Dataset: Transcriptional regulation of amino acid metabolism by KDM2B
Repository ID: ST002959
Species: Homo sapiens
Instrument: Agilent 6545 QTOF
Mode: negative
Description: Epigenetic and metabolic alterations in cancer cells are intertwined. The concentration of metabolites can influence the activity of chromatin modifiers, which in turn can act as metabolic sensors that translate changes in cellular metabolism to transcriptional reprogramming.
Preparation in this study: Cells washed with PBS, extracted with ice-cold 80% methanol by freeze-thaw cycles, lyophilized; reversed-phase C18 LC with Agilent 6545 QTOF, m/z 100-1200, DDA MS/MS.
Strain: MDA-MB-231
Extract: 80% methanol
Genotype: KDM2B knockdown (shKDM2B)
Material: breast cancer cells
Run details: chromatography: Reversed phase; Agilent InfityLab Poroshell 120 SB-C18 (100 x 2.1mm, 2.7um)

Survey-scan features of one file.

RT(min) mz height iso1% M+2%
1.00 174.9551 8.5e6 3 -
1.00 288.9369 3.6e6 14 13
1.00 402.9174 1.2e6 33 26
1.00 148.9487 1.1e6 13 41
1.00 386.9393 8.2e5 41 39
1.00 304.9148 7.0e5 - -
1.00 164.9262 5.8e5 - -
1.00 418.8947 5.7e5 18 -
1.00 170.8321 3.8e5 - -
1.02 158.9775 1.7e7 11 14
1.02 272.9592 4.5e6 26 27
1.02 130.9824 1.7e6 12 13
1.02 188.9883 1.2e6 - -
1.02 204.9659 7.8e5 - -
1.02 218.9993 5.2e5 11 15
1.02 262.9302 4.7e5 23 52
1.03 356.9239 1.0e6 - -
1.03 340.9463 9.5e5 - -
1.04 226.9652 4.1e6 11 15
1.04 242.9430 1.6e6 - -
1.04 310.9307 1.1e6 - -
1.04 173.0056 6.2e5 - -
1.04 544.9091 4.3e5 - -
1.04 476.9217 4.0e5 - -
1.05 362.9407 4.6e6 17 12
1.05 294.9535 3.7e6 13 12
1.05 430.9286 2.1e6 21 11
1.05 142.9950 1.9e6 - -
1.05 566.9020 1.6e6 23 -
1.05 498.9164 1.5e6 22 14
1.05 378.9185 1.1e6 - -
1.05 514.8941 9.5e5 - -
1.05 446.9061 8.9e5 - -
1.05 582.8802 8.8e5 15 -
1.05 210.9826 5.1e5 - -
1.06 634.8900 1.3e6 27 16
1.06 702.8790 9.7e5 26 19
1.06 278.9711 8.1e5 - -
1.06 770.8672 7.5e5 33 -
1.06 346.9584 7.4e5 - -
1.06 414.9459 7.1e5 - -
1.06 650.8673 7.0e5 19 10
1.06 718.8548 6.3e5 27 12
1.06 482.9325 6.0e5 - -
1.06 550.9214 5.8e5 - -
1.06 838.8517 5.3e5 - -
1.06 713.8763 5.1e5 - -
1.06 721.8625 5.0e5 - -
1.06 747.8694 5.0e5 53 -
1.06 786.8442 4.2e5 28 -
1.06 789.8521 4.1e5 - -
1.06 755.8581 4.0e5 - -
1.06 857.8412 3.9e5 - -
1.06 645.8877 3.8e5 - -
1.06 687.8702 3.7e5 - -
1.07 248.9601 2.0e7 5 2
1.07 316.9474 2.0e7 6 2
1.07 384.9363 1.5e7 6 -
1.07 452.9231 1.4e7 9 -
1.07 520.9112 1.1e7 9 4
1.07 588.8996 1.0e7 11 3
1.07 180.9720 9.6e6 4 1
1.07 656.8859 7.9e6 11 4
1.07 724.8740 6.1e6 15 5
1.07 792.8611 4.3e6 14 -
1.07 860.8453 2.5e6 18 6
1.07 690.8788 2.0e6 12 -
1.07 758.8645 1.6e6 - -
1.07 928.8351 1.4e6 16 -
1.07 468.8965 1.4e6 - -
1.07 536.8850 1.3e6 - -
1.07 604.8721 1.3e6 - -
1.07 400.9093 1.2e6 - -
1.07 672.8603 1.1e6 - -
1.07 740.8457 1.0e6 - -
1.07 332.9220 9.4e5 - -
1.07 766.8536 7.6e5 - -
1.07 996.8208 7.4e5 - -
1.07 732.8589 6.8e5 - -
1.07 800.8455 6.3e5 - -
1.07 808.8328 6.3e5 20 -
1.07 664.8707 5.9e5 - -
1.07 876.8212 5.7e5 - -
1.07 679.8807 5.6e5 43 -
1.07 618.9093 4.8e5 - -
1.07 691.3813 4.8e5 52 -
1.07 657.3852 3.9e5 - -
1.09 112.9842 4.8e7 2 1
1.09 338.9885 3.9e6 7 -
1.09 360.9714 1.1e6 - -
1.09 264.9342 7.5e5 - -
1.09 428.9583 7.4e5 - -
1.10 176.9352 5.4e6 - -
1.10 186.9285 9.1e5 - -
1.10 266.9054 8.9e5 - -
1.11 96.9682 8.4e7 - -
1.11 164.9560 2.2e7 - -
1.11 194.9456 7.8e6 - -
1.11 232.9442 7.7e6 - -
1.11 284.9160 6.4e6 - -
1.11 142.9740 3.3e6 - -
1.11 198.9172 1.5e6 - -
1.11 306.9194 1.4e6 - -
1.11 98.9723 8.6e5 - -
1.11 246.8947 8.0e5 - -
1.12 154.9270 1.9e7 - -
1.12 102.9553 1.3e7 - -
1.12 216.9277 1.2e7 - -
1.12 156.9242 6.8e6 - -
1.12 222.9150 5.2e6 - -
1.12 104.9525 4.5e6 - -
1.12 342.8743 2.5e6 - -
1.12 224.9124 1.7e6 - -
1.12 302.8564 1.3e6 - -
1.12 228.9023 1.0e6 - -
1.12 132.9450 1.0e6 - -
1.12 170.9433 9.7e5 - -
1.12 230.8993 7.7e5 - -
1.12 136.9164 6.6e5 - -
1.12 304.8534 6.3e5 - -
1.12 362.8125 5.9e5 - -
1.13 212.8862 5.3e6 - -
1.13 272.8426 3.3e6 - -
1.13 234.8684 2.3e6 - -
1.13 236.8655 1.6e6 - -
1.13 340.8295 1.0e6 - -
1.13 439.7226 4.2e5 - -
1.19 92.9266 9.4e7 - -
1.19 94.9236 6.2e7 - -
1.19 150.8855 1.2e7 - -
1.19 278.8298 6.9e6 - -
1.19 276.8323 4.7e6 - -
1.19 218.8733 4.3e6 - -
1.19 220.8706 4.1e6 - -
1.19 104.9525 4.0e6 - -
1.19 336.7884 3.9e6 - -
1.19 280.8266 3.1e6 - -
1.19 160.9143 2.5e6 - -
1.19 338.7857 2.4e6 - -
1.19 334.7915 2.2e6 - -
1.19 394.7473 2.1e6 - -
1.19 452.7060 2.0e6 - -
1.19 396.7447 1.7e6 - -
1.19 454.7035 1.7e6 - -
1.19 284.7746 1.6e6 - -
1.19 108.9004 1.5e6 - -
1.19 162.9114 1.4e6 - -
1.19 288.8589 1.4e6 - -
1.19 510.6649 1.3e6 - -
1.19 512.6631 1.3e6 - -
1.19 228.9023 1.2e6 - -
1.19 450.7096 1.1e6 - -
1.19 346.8174 1.0e6 - -
1.19 570.6209 1.0e6 - -
1.19 468.7011 1.0e6 - -
1.19 110.8975 9.8e5 - -
1.19 568.6246 9.8e5 - -
1.19 470.6977 9.3e5 - -
1.19 456.6997 9.2e5 - -
1.19 404.7764 8.8e5 - -
1.19 282.7779 8.8e5 - -
1.19 572.6177 8.3e5 - -
1.19 412.7394 8.0e5 - -
1.19 342.7339 7.8e5 - -
1.19 408.7450 7.3e5 - -
1.19 576.5653 7.1e5 - -
1.19 226.8160 7.1e5 - -
1.19 518.6071 6.9e5 - -
1.19 230.8994 6.9e5 - -
1.19 464.7330 6.5e5 - -
1.19 578.5632 6.5e5 - -
1.19 584.6194 6.4e5 - -
1.19 460.6478 6.3e5 - -
1.19 402.6892 6.3e5 - -
1.19 628.5802 6.0e5 - -
1.19 348.8138 5.7e5 - -
1.19 626.5821 5.3e5 - -
1.19 466.7041 5.2e5 27 -
1.19 170.9433 5.0e5 - -
1.19 224.8188 4.9e5 - -
1.19 574.5682 4.7e5 - -
1.19 406.7724 4.6e5 - -
1.19 804.4547 4.3e5 - -
1.19 630.5794 4.2e5 - -
1.19 168.8564 4.2e5 - -
1.19 380.7407 4.1e5 - -
1.19 686.5386 4.0e5 - -
1.19 524.6617 4.0e5 - -
1.19 493.6548 3.9e5 - -
1.19 688.5362 3.7e5 - -
1.20 268.8014 1.7e7 - -
1.20 152.8824 1.2e7 - -
1.20 270.7981 1.1e7 - -
1.20 266.8041 1.0e7 - -
1.20 210.8417 9.1e6 - -
1.20 208.8445 6.5e6 - -
1.20 326.7599 5.4e6 - -
1.20 328.7569 4.4e6 - -
1.20 384.7179 3.3e6 - -
1.20 386.7155 3.1e6 - -
